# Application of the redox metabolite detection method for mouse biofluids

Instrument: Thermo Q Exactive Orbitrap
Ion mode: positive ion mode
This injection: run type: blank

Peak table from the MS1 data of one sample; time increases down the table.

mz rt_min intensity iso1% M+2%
221.138 14.19 1.9e4 - -
231.159 14.19 1.8e4 - -
435.299 14.19 1.7e4 - -
164.107 14.19 1.6e4 - -
172.141 14.19 1.4e4 - -
179.091 14.19 1.4e4 - -
125.107 14.19 1.3e4 - -
444.331 14.21 1.8e4 - -
116.071 14.21 1.8e4 - -
321.913 14.21 1.4e4 - -
300.904 14.21 1.2e4 - -
572.487 14.24 2.0e4 - -
137.132 14.24 1.8e4 - -
305.251 14.24 1.6e4 - -
101.096 14.24 1.5e4 - -
234.134 14.24 1.5e4 - -
212.164 14.24 1.4e4 - -
163.039 14.24 1.3e4 - -
148.060 14.26 2.0e4 - -
261.946 14.26 1.9e4 - -
87.044 14.26 1.9e4 - -
493.349 14.26 1.9e4 - -
620.435 14.26 1.8e4 - -
181.159 14.26 1.5e4 - -
262.165 14.26 1.4e4 - -
376.899 14.26 1.2e4 - -
488.357 14.26 1.2e4 - -
415.211 14.29 2.1e4 - -
117.102 14.29 1.9e4 - -
535.264 14.29 1.9e4 - -
409.183 14.29 1.8e4 - -
300.922 14.29 1.7e4 - -
476.393 14.29 1.6e4 - -
252.159 14.29 1.6e4 - -
131.107 14.29 1.6e4 - -
272.200 14.29 1.5e4 - -
117.070 14.29 1.5e4 - -
224.185 14.29 1.4e4 - -
146.081 14.29 1.2e4 - -
194.147 14.29 1.2e4 - -
